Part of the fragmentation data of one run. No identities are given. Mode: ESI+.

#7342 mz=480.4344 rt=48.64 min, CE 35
strong (>30%): 462.0710 463.0920
medium (5-30%): 140.9564 164.9642 207.1902 233.0616 245.2466 285.1448 294.9997 334.1411 361.2523 385.2038 395.3682 396.7470 407.2206 417.1876 427.0396 434.0053 435.0471 451.1103 455.0646 465.8587

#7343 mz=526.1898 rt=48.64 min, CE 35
strong (>30%): 508.2203
medium (5-30%): 246.9415 254.0836 323.8789 441.1551 443.9619 466.4290 468.1413 470.2564 484.4419 499.1292 508.8990

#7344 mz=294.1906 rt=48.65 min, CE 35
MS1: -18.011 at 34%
strong (>30%): 249.2064
medium (5-30%): 100.9943 230.8141 252.8654 258.1814 276.2341 277.0096
weak (<5%): 123.0592 173.1942 239.0988 258.9908

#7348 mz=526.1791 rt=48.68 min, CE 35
strong (>30%): 367.2842 380.1403 485.0154 507.5645 508.4613
medium (5-30%): 184.1316 213.0638 271.2036 313.2880 373.2119 383.7596 412.0333 417.2159 432.5150 447.2794 468.7263 480.4916 490.0936

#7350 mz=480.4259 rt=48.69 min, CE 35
strong (>30%): 187.2294 194.9131 222.0562 266.9818 341.1417 349.1941 366.1080 389.8028 412.3515 415.9297 423.2654 444.1800 451.2889 452.1650 461.3092 462.3757 463.2227 471.6529
medium (5-30%): 139.1826 263.0563 427.2431 435.1427

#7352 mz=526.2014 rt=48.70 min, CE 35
strong (>30%): 508.1791 508.9409
medium (5-30%): 285.1819 295.2302 404.9666 467.2795 482.1929 484.3400 485.0970 506.3764 510.2350

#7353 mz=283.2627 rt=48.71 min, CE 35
strong (>30%): 247.2977 265.2316
medium (5-30%): 95.0137 107.1303 109.0213 120.9905 123.1270 134.9846 149.0490 163.0525 191.0987 223.1956 237.1229 241.2640 267.0648
weak (<5%): 136.9934 138.8972 155.1002 165.1157 213.2567 227.0676 253.2338

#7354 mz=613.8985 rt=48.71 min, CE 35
strong (>30%): 372.2513 596.3157
medium (5-30%): 266.9232 269.1724 356.6614 394.3563 413.3604 416.8386 449.1366 466.4080 567.2670 568.5199 569.4196 570.5695 576.2794 597.0700

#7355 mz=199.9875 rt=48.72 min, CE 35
strong (>30%): 158.8447

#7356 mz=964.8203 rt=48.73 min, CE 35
strong (>30%): 833.6475

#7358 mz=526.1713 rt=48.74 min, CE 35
strong (>30%): 459.9583 484.8019 508.0439
medium (5-30%): 183.9574 387.2924 394.9329 425.2313 435.7686 446.0379 463.2203 481.0569 482.4794 490.0258 494.4247

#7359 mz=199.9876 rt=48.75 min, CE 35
strong (>30%): 158.8578

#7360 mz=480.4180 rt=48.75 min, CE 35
strong (>30%): 195.1454 349.4260 462.4904 463.3242
medium (5-30%): 154.8474 179.0752 239.0038 267.3144 331.0116 351.6854 379.2851 393.4765 397.7450 417.3034 433.9055 435.1424 436.5361 439.1820 442.1199 446.1007 459.8771 477.0790

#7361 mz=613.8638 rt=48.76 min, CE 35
strong (>30%): 378.0507 567.8182 595.1252
medium (5-30%): 497.1201 525.4108 578.0283 596.3511

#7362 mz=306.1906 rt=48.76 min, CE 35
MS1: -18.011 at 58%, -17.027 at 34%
strong (>30%): 259.9879 260.8855 264.9889 288.3334 289.0780
medium (5-30%): 96.9496 106.9790 144.8543 155.1965 155.8188 157.0816 169.1767 171.8777 192.8523 215.1500 224.9938 229.0750 239.1180 242.2476 243.0519 270.9880
weak (<5%): 270.0036

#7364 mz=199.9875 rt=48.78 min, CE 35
strong (>30%): 158.9233

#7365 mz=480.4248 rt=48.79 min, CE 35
strong (>30%): 149.1340 170.0404 397.3398 408.9714 411.2999 417.3184 418.9465 436.1662 437.4171 444.1547 445.0079 452.3110 462.0292
medium (5-30%): 259.0779 287.2163 326.2559 349.2484 422.4529 433.9692 441.8905 463.4816

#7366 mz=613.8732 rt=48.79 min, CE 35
strong (>30%): 204.0042 356.2001 482.2459 521.1824 553.3610 566.2282 569.4584 594.9114 596.5463

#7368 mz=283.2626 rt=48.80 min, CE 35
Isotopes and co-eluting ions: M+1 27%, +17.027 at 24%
strong (>30%): 247.1088 265.1254
medium (5-30%): 94.9809 107.0239 109.0332 121.0298 123.0213 135.0793 137.0074 139.1126 149.0461 151.1252 163.1537 177.0915 223.0240 225.1716 236.9126 241.2448 242.2020 266.9470
weak (<5%): 182.8981 195.0477

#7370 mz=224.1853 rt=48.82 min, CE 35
strong (>30%): 182.8376 207.0864
medium (5-30%): 206.1704 207.9866
weak (<5%): 200.8572

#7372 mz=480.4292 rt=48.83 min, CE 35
strong (>30%): 434.0040 462.2519 463.1497
medium (5-30%): 150.9562 156.8638 164.9309 196.1185 244.0124 267.2480 293.2792 318.0358 341.0335 347.1341 370.8016 381.2453 422.9556 425.0479 426.0658 470.1458

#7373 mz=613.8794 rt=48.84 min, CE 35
strong (>30%): 191.1409 251.0552 417.4800 441.3630 443.3942 481.2188 511.4929 531.1895 532.8197 539.4769 550.0642 554.8837 568.0153 580.9834 599.1445

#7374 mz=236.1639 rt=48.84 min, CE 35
strong (>30%): 166.0250
medium (5-30%): 150.9592
weak (<5%): 221.1199

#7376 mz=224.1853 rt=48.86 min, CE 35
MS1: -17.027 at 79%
strong (>30%): 182.9169 207.0526
medium (5-30%): 206.1331 208.1363
weak (<5%): 178.1476 200.8903

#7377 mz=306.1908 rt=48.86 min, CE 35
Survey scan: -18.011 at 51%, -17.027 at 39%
strong (>30%): 243.1993 265.0615 288.2065 288.9420
medium (5-30%): 113.0114 125.0896 152.9301 169.0616 172.0613 182.8739 185.1034 214.9797 218.0750 228.9188 239.2239 247.1992 248.1009 259.9808 262.0031 270.8237 277.8688 291.3544

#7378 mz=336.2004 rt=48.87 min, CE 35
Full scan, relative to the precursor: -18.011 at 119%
strong (>30%): 122.9431 169.0961 300.3060 318.0466 318.9951
medium (5-30%): 97.0473 101.0810 115.0381 121.0025 136.9908 195.8803 201.1320 204.8584 251.1218 254.9501 261.2296 262.0847 272.9510 273.7330 291.1269 295.1064 301.0675

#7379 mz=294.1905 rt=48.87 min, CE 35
strong (>30%): 249.1533
medium (5-30%): 276.1375 277.0092
weak (<5%): 100.9603 123.0282

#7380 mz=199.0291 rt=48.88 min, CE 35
strong (>30%): 69.0294 80.9091 82.9691 92.9835 94.9524 96.8874 100.0447 107.0568 111.0366 113.9982 121.0371 128.0590 157.9242 181.0445
medium (5-30%): 66.9976 78.9162 86.0061 109.0119 123.1079 125.0828 135.0126 163.1894

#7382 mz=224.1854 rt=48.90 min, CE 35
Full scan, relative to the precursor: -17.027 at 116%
strong (>30%): 182.9152 207.0486
medium (5-30%): 208.0431
weak (<5%): 200.9462

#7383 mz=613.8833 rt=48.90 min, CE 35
strong (>30%): 222.1812 367.2104 548.2714 553.9168 554.5763 568.0985 585.3167 595.3422 596.9765
medium (5-30%): 268.8549 522.1733 537.8867 549.4734 579.1185

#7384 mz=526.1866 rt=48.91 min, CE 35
strong (>30%): 302.1016 353.7770 427.2280 469.2068 490.0649 491.4630 507.9119
medium (5-30%): 365.1910 382.9832 450.4089

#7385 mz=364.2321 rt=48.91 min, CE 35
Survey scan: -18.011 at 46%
strong (>30%): 122.9652 301.0497 307.9390 345.9202 346.7946
medium (5-30%): 107.0577 109.0038 114.9856 160.9373 169.1149 177.0347 200.8534 203.0256 223.0299 251.0919 263.1216 274.2879 306.2722 318.1974 322.7660 328.3595 329.0056

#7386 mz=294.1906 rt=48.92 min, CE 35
strong (>30%): 248.9975
medium (5-30%): 252.8822 277.1698

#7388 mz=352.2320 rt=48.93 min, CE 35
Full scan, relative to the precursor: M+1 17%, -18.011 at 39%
strong (>30%): 113.0267 289.0347 334.2276
medium (5-30%): 122.8865 124.9969 130.9614 137.0884 141.0881 159.0444 177.1651 179.1362 237.0054 254.1422 278.1661 288.3295 294.2470 306.2123 316.2355 319.8436 335.3399 337.2205 337.9858

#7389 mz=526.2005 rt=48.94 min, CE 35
strong (>30%): 281.1793 316.6962 330.0894 399.9786 427.6598 462.2655 465.2307 471.7197 478.7026 479.8550 484.9904 507.8198 508.5399 511.8973
medium (5-30%): 409.2130 424.5202 452.8836 463.2346 480.5884 496.4003 510.4841

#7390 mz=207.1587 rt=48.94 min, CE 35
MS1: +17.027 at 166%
strong (>30%): 133.0660 151.0101
medium (5-30%): 89.0037 145.0396 189.0840
weak (<5%): 148.9973

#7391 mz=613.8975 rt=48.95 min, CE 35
strong (>30%): 358.3370 595.7893 596.6219
medium (5-30%): 195.2063 278.1594 329.1526 357.0917 376.0482 551.1633 553.1004 553.9183 567.7433 576.0136

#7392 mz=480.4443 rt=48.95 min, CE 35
strong (>30%): 349.2238 438.2355 462.4427 463.2477
medium (5-30%): 137.9917 169.1093 174.0891 195.1154 197.1364 256.9197 304.0388 306.9724 331.2940 337.3126 341.0197 351.8323 383.0962 418.3867 434.7743 438.8917 445.0092 466.4505

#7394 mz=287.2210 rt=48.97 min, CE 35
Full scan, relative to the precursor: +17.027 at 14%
strong (>30%): 269.1556
medium (5-30%): 110.9610 124.9716 130.9638 149.0822 161.1556 162.9821 171.0659 174.9351 184.1079 202.8704 213.1422 222.7523 224.8877 227.0751 231.2715 241.2551 245.9576 255.3169 258.9951 265.3250
weak (<5%): 270.1753

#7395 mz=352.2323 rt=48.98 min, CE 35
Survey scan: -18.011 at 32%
strong (>30%): 289.1017 334.0883
medium (5-30%): 100.9758 112.8882 115.0176 130.9784 163.0756 168.9283 217.0184 254.9066 278.3203 293.1750 294.2896 305.9448 310.3774 334.9790
weak (<5%): 146.9652 180.8955 266.3086 297.1593 309.3326 336.2700

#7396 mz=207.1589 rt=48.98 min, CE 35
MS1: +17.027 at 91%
strong (>30%): 133.0013 145.0194 150.9807
medium (5-30%): 88.9655 189.0317

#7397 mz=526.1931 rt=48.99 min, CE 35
strong (>30%): 507.9074
medium (5-30%): 241.8759 294.3674 390.6802 398.3572 404.4001 462.9566 480.7303 483.2231 484.5692 497.5822 517.8176 524.1362

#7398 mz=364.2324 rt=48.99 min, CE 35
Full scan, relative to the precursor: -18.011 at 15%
strong (>30%): 115.0316 123.0718 168.9296 251.2347 346.1931
medium (5-30%): 109.0329 124.8357 147.1383 154.9359 165.1060 201.0645 209.0162 244.9644 290.0974 300.9633 308.2473 322.7638 328.0926 328.9687 337.0574 347.1045 347.7817

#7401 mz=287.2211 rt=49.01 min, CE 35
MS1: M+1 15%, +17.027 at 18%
strong (>30%): 213.1119 231.1958 269.0630
medium (5-30%): 120.9037 122.9602 124.8522 161.0372 163.1032 184.2327 185.1053 186.8744 199.2107 203.2095 207.2132 223.0422 225.0487 226.9503 229.2636 240.9716 245.8953 255.2148 265.8278

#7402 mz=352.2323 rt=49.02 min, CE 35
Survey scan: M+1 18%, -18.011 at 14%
strong (>30%): 179.1387 254.7977 288.2234 288.9472 334.1253 334.9385
medium (5-30%): 100.9816 112.9452 114.0143 123.0827 124.9325 130.9651 138.9638 161.2002 181.0486 265.0510 266.2908 267.1864 270.6997 286.2427 294.2706 324.2256

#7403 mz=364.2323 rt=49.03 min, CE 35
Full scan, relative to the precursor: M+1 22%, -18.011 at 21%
strong (>30%): 115.0076 123.0618 169.1664 251.1630 346.1786 347.1632
medium (5-30%): 165.1550 201.0451 227.0999 232.9371 241.1928 247.2444 267.0634 283.1555 297.1095 300.8357 305.2602 315.1405 318.8373 322.1006 328.7191 355.8294

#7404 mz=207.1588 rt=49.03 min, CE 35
strong (>30%): 133.0683 145.0446 151.0294
medium (5-30%): 88.9868 189.1157
weak (<5%): 118.9073

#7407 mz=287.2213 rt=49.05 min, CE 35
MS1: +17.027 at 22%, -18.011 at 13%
strong (>30%): 174.9289 224.9452 269.1468
medium (5-30%): 149.1133 176.7914 184.2050 187.0231 200.8579 207.1934 213.2257 214.9096 217.1496 223.1121 227.0588 228.1808 231.1389 240.9650 242.1184 245.8573 256.1780 270.2328 270.8464

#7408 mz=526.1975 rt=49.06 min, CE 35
strong (>30%): 375.8581 381.0475 467.8018 490.2373 508.2001
medium (5-30%): 387.2154 428.2646 484.0535 488.1494 508.9952

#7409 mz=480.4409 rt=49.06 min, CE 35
strong (>30%): 366.7898 434.8693 438.7528 444.4669 462.3578 463.2232
medium (5-30%): 185.0938 205.1187 225.0589 249.1748 254.9759 321.9826 324.2312 335.0995 348.3772 349.3369 395.9030 397.0906 422.2422 423.4416 427.2653 430.9687

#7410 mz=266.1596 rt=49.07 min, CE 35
strong (>30%): 248.0861 249.1541
medium (5-30%): 135.0908 220.0410 250.8984
weak (<5%): 100.0176 160.0203 166.1499 192.2245 225.0662 242.9837

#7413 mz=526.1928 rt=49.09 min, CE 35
strong (>30%): 192.9644 198.1360 341.0433 412.3443 413.0155 436.4506 459.2026 460.7797 466.1208 468.3420 481.1275 490.2839 491.1317 507.5176 508.3546 518.1561
medium (5-30%): 441.1564 450.0673 452.2894 482.2857 496.1543 510.4366

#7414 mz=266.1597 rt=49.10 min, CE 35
strong (>30%): 248.2452 249.1803
medium (5-30%): 220.1754 224.2120 250.9628
weak (<5%): 99.9891 107.0744 137.9318 159.0624 183.0253 190.1652 205.1404 235.9970 250.2746

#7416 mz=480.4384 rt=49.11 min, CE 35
strong (>30%): 462.3023
medium (5-30%): 171.0073 173.1956 223.0627 254.7774 267.2382 330.6803 348.1592 379.2118 392.7944 398.7273 402.0436 417.1276 418.7889 425.3093 427.0685 435.4685 439.1116 445.1592 449.1061 462.9987 465.9660

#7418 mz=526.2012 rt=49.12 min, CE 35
strong (>30%): 283.0798 311.1285 368.1361 369.9925 426.8026 429.1019 463.4366 469.7349 482.9193 508.1650 510.6235
medium (5-30%): 240.8622 330.3421 379.6627 412.3474 437.6841

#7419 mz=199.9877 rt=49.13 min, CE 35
strong (>30%): 158.8512
weak (<5%): 181.9495

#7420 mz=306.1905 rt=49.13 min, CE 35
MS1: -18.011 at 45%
strong (>30%): 265.0451 288.0933 289.0992
medium (5-30%): 96.9481 121.0295 122.0029 122.9061 168.9203 173.0128 174.1376 182.9212 185.1689 230.9144 235.0220 243.0914 244.3080 246.2088 260.9688 262.7302 264.0074 270.2210 277.9858

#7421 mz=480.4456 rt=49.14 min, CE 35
strong (>30%): 383.2183 462.0363 463.1831
medium (5-30%): 147.1525 177.1610 205.2165 212.9292 233.0010 252.9564 274.0198 359.3134 368.0124 417.0755 419.3436 423.3114 434.6933 436.3188 440.1354 444.9521 448.3532 453.3157 471.7081

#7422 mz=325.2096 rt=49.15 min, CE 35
strong (>30%): 268.0347 269.1161
medium (5-30%): 307.1426
weak (<5%): 278.8850

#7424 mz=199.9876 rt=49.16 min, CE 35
strong (>30%): 158.9510

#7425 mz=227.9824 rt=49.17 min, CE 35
strong (>30%): 186.9626
medium (5-30%): 209.0750 210.0469
weak (<5%): 169.0778

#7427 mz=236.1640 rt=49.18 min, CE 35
strong (>30%): 165.9908
medium (5-30%): 151.0042
weak (<5%): 180.1536 221.1679

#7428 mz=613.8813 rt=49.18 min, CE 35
strong (>30%): 228.2148 282.9357 310.3720 345.0793 425.9248 465.0393 474.1077 509.2433 515.5043 549.7133 583.7610 593.6325 595.8558
medium (5-30%): 357.2285 598.1627

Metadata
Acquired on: LTQ-FT (Thermo Fisher Scientific)
Run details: blank injection
Data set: LC-MS analysis of parsley
Accession: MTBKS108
